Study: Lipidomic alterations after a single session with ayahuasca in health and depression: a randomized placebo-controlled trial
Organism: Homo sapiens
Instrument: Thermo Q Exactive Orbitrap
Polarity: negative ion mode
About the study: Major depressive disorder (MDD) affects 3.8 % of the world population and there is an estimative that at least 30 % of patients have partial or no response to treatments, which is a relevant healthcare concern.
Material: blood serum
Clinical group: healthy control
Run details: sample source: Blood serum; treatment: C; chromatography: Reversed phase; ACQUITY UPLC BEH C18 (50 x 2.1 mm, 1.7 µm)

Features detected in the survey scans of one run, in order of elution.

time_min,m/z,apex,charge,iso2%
13.53,204.0264,3.5e5,-,-
13.53,345.0344,3.2e5,-,-
13.53,379.9886,3.1e5,-,-
13.53,421.0507,2.5e5,-,-
13.53,375.2023,2.0e5,-,-
13.53,241.0564,1.6e5,-,-
13.54,217.0217,3.0e5,-,-
13.54,333.1554,1.9e5,-,-
13.56,189.9795,2.6e5,-,-
13.56,403.2334,1.6e5,-,-
13.56,209.9688,1.6e5,-,-
13.56,158.1266,1.5e5,-,-
13.57,157.0355,2.6e5,-,-
13.57,173.0453,1.7e5,-,-
13.57,285.0332,1.4e5,-,-
13.57,417.2491,1.3e5,-,-
13.58,113.0608,1.6e5,-,-
13.58,275.1501,1.5e5,-,-
13.58,188.9718,1.4e5,-,-
13.59,445.2442,2.9e5,-,-
13.59,531.3173,2.6e5,-,-
13.59,509.2522,2.3e5,-,-
13.59,125.8995,2.2e5,-,-
13.59,459.2604,2.1e5,-,-
13.59,429.2491,2.1e5,-,-
13.59,433.2444,1.9e5,-,-
13.59,503.2864,1.8e5,-,-
13.59,375.2388,1.8e5,-,-
13.59,443.2287,1.7e5,-,-
13.59,712.9600,1.5e5,-,-
13.59,333.1918,1.5e5,-,-
13.59,429.2131,1.3e5,-,-
13.59,534.9856,1.3e5,-,-
13.59,457.2803,1.2e5,-,-
13.60,273.0983,1.1e5,-,-
13.60,317.1243,9.5e4,-,-
13.62,473.2755,2.6e5,-,-
13.62,494.2244,2.1e5,-,-
13.62,403.1972,2.0e5,-,-
13.62,594.3130,1.8e5,-,-
13.62,487.2912,1.7e5,-,-
13.62,552.2664,1.5e5,-,-
13.62,415.1973,1.5e5,-,-
13.62,371.2072,1.5e5,-,-
13.62,212.1291,1.5e5,-,-
13.62,461.2759,1.3e5,-,-
13.62,141.0919,1.2e5,-,-
13.62,583.2889,9.5e4,-,-
13.63,265.1479,3.7e5,-,-
13.63,683.5944,2.7e5,-,-
13.63,365.1370,1.7e5,-,-
13.63,467.2057,1.7e5,-,-
13.63,475.2545,1.6e5,-,-
13.63,361.1870,1.6e5,-,-
13.63,451.2104,1.5e5,-,-
13.63,423.1789,1.3e5,-,-
13.63,211.0978,1.2e5,-,-
13.64,387.2024,2.3e5,-,-
13.64,385.0020,1.3e5,-,-
13.64,491.2860,1.0e5,-,-
13.65,259.1553,2.3e5,-,-
13.65,207.0120,2.1e5,-,-
13.65,197.9630,1.8e5,-,-
13.65,371.1708,1.5e5,-,-
13.65,433.2082,1.4e5,-,-
13.65,237.9928,1.4e5,-,-
13.65,387.1661,1.3e5,-,-
13.65,589.3594,1.3e5,-,-
13.65,450.1988,1.1e5,-,-
13.65,167.0713,1.0e5,-,-
13.67,536.2714,1.9e5,-,-
13.67,393.1694,1.7e5,-,-
13.67,141.0623,1.6e5,-,-
13.67,779.9942,1.5e5,-,-
13.67,238.9893,1.2e5,-,-
13.68,141.0244,1.4e5,-,-
13.69,141.0112,3.5e5,-,-
13.69,217.0215,2.1e5,-,-
13.69,341.1600,8.4e4,-,-
13.70,141.0122,2.6e5,-,-
13.72,136.8630,3.1e5,-,-
13.72,173.0818,2.9e5,-,-
13.72,125.9001,2.5e5,-,-
13.72,224.0233,1.5e5,-,-
13.72,141.0557,8.6e4,-,-
13.72,230.0278,7.2e4,-,-
13.72,341.1970,6.9e4,-,-
13.72,127.9965,6.1e4,-,-
13.73,247.0136,2.5e5,-,-
13.73,171.0274,1.5e5,-,-
13.73,305.1607,1.2e5,-,-
13.73,209.0043,1.1e5,-,-
13.73,146.9696,1.0e5,-,-
13.73,136.0165,8.0e4,-,-
13.74,174.0019,2.5e5,-,-
13.74,516.9231,1.4e5,-,-
13.77,358.9344,2.7e5,-,-
13.77,434.9197,2.1e5,-,-
13.77,440.9373,1.7e5,-,-
13.77,282.9482,1.5e5,-,-
13.77,260.9538,1.2e5,-,-
13.77,256.9457,8.6e4,-,-
13.78,352.9171,3.1e5,-,-
13.78,117.0194,3.1e5,-,-
13.78,178.9631,2.9e5,-,-
13.78,238.8913,6.6e4,-,-
13.79,178.9506,1.5e5,-,-
13.79,225.7959,8.6e4,-,-
13.79,216.9093,8.6e4,-,-
13.79,292.9051,8.2e4,-,-
13.79,287.1497,6.2e4,-,-
13.79,275.1500,5.9e4,-,-
13.82,217.0863,1.6e5,-,-
13.82,238.9893,6.6e4,-,-
13.83,148.9701,1.7e5,-,-
13.83,389.2184,6.6e4,-,-
13.83,802.5610,6.4e4,-,-
13.84,269.1761,6.3e4,-,-
13.85,146.9719,7.5e4,-,-
13.85,167.8774,6.5e4,-,-
13.85,125.0607,6.2e4,-,-
13.85,843.5953,5.9e4,-,-
13.87,283.2279,5.9e4,-,-
13.88,386.9704,9.1e4,-,-
13.89,285.1345,6.3e4,-,-
13.93,459.2602,6.3e4,-,-
